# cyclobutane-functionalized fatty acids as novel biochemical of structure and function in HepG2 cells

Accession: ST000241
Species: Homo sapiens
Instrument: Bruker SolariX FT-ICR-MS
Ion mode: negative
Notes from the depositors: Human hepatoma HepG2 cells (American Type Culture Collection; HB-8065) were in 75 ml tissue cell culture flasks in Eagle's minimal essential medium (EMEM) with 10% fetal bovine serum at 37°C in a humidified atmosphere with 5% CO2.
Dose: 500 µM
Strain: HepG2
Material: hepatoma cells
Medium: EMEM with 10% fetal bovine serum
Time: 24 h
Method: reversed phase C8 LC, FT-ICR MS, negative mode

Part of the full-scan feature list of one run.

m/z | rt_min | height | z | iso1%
1049.743 | 26.94 | 6.8e5 | 1 | 81
1053.759 | 26.94 | 3.1e5 | - | -
999.734 | 26.94 | 1.9e5 | - | -
858.643 | 26.96 | 2.7e5 | 1 | 69
919.697 | 26.97 | 1.6e5 | - | -
669.553 | 26.99 | 2.3e5 | - | -
1051.760 | 27.00 | 7.6e5 | 1 | 68
1025.746 | 27.02 | 1.9e6 | 1 | 64
1019.810 | 27.02 | 2.4e5 | - | -
1054.758 | 27.02 | 1.7e5 | - | -
1004.693 | 27.03 | 2.0e5 | 1 | 66
1015.784 | 27.05 | 1.1e6 | - | -
795.554 | 27.05 | 3.9e5 | 1 | 32
1013.769 | 27.06 | 5.7e5 | - | -
988.759 | 27.08 | 4.7e5 | - | -
256.194 | 27.08 | 3.8e5 | - | -
1016.787 | 27.09 | 8.4e5 | - | -
692.605 | 27.11 | 1.3e6 | 1 | 50
794.550 | 27.11 | 7.1e5 | - | -
836.520 | 27.11 | 2.4e5 | 1 | 58
989.771 | 27.12 | 1.8e6 | 1 | 73
1539.045 | 27.12 | 2.6e5 | 1 | 52
1196.741 | 27.12 | 1.7e5 | 1 | 90
768.573 | 27.14 | 1.5e5 | - | -
666.590 | 27.15 | 6.4e5 | 1 | 50
1014.772 | 27.15 | 3.3e5 | - | -
771.545 | 27.15 | 2.8e5 | - | -
768.536 | 27.17 | 8.5e6 | 1 | 48
1034.700 | 27.17 | 1.0e6 | 1 | 57
987.756 | 27.17 | 5.8e5 | - | -
256.194 | 27.17 | 5.0e5 | 3 | 47
1538.041 | 27.17 | 3.1e5 | - | -
991.786 | 27.20 | 1.9e6 | 1 | 63
1017.799 | 27.20 | 8.3e5 | 1 | 71
757.540 | 27.20 | 1.7e5 | - | -
769.511 | 27.20 | 1.5e5 | - | -
808.403 | 27.21 | 4.7e5 | 1 | 51
993.744 | 27.21 | 2.1e5 | - | -
730.522 | 27.24 | 5.9e5 | 1 | 41
756.537 | 27.27 | 3.2e5 | - | -
1053.777 | 27.27 | 1.8e5 | 1 | 68
951.676 | 27.29 | 1.6e5 | - | -
872.658 | 27.30 | 5.4e5 | 1 | 61
866.693 | 27.30 | 1.6e5 | - | -
750.511 | 27.32 | 3.4e5 | - | -
1018.707 | 27.32 | 3.1e5 | 1 | 62
820.564 | 27.32 | 3.1e5 | - | -
777.529 | 27.35 | 7.6e5 | - | -
1009.715 | 27.35 | 1.5e5 | - | -
925.663 | 27.36 | 2.8e5 | - | -
706.620 | 27.37 | 1.9e5 | - | -
751.514 | 27.37 | 1.7e5 | - | -
821.568 | 27.40 | 1.8e5 | - | -
899.649 | 27.40 | 1.5e5 | 1 | 70
776.525 | 27.42 | 1.5e6 | - | -
680.605 | 27.42 | 3.7e5 | 1 | 57
857.668 | 27.42 | 2.1e5 | - | -
994.749 | 27.42 | 1.8e5 | - | -
865.690 | 27.45 | 2.4e5 | - | -
969.746 | 27.45 | 2.2e5 | 1 | 69
909.713 | 27.45 | 1.8e5 | 1 | 64
1029.719 | 27.45 | 1.5e5 | - | -
803.543 | 27.46 | 4.1e5 | 1 | 29
856.664 | 27.46 | 3.6e5 | - | -
1071.702 | 27.46 | 2.0e5 | - | -
996.764 | 27.46 | 1.6e5 | - | -
1020.818 | 27.46 | 1.5e5 | - | -
935.727 | 27.49 | 4.3e5 | 1 | 72
961.741 | 27.49 | 4.2e5 | 1 | 85
891.704 | 27.49 | 3.6e5 | - | -
982.704 | 27.49 | 1.9e5 | - | -
917.717 | 27.51 | 2.5e5 | - | -
953.692 | 27.52 | 1.0e6 | - | -
927.678 | 27.52 | 4.5e5 | 1 | 64
995.760 | 27.52 | 1.9e5 | - | -
802.540 | 27.55 | 6.9e5 | - | -
979.706 | 27.55 | 6.7e5 | 1 | 75
954.695 | 27.57 | 6.2e5 | 1 | 48
892.707 | 27.57 | 2.4e5 | - | -
1038.748 | 27.60 | 2.3e5 | - | -
1005.720 | 27.64 | 2.7e5 | - | -
943.731 | 27.64 | 1.6e5 | - | -
1039.742 | 27.64 | 1.5e5 | 1 | 77
1037.745 | 27.66 | 3.1e5 | - | -
1063.758 | 27.66 | 2.1e5 | 1 | 61
918.721 | 27.66 | 1.7e5 | - | -
1031.733 | 27.67 | 1.7e5 | - | -
919.733 | 27.69 | 1.4e6 | 1 | 58
945.747 | 27.69 | 8.7e5 | 1 | 72
1006.723 | 27.69 | 2.0e5 | - | -
836.433 | 27.70 | 6.5e5 | 1 | 42
893.720 | 27.70 | 6.2e5 | 1 | 61
972.765 | 27.70 | 2.8e5 | - | -
773.566 | 27.70 | 1.7e5 | - | -
694.620 | 27.72 | 1.0e6 | 1 | 48
929.695 | 27.79 | 1.9e5 | - | -
239.521 | 27.82 | 6.3e5 | - | -
955.681 | 27.84 | 2.0e5 | - | -
989.771 | 27.85 | 4.2e5 | 1 | 73
971.762 | 27.85 | 3.8e5 | - | -
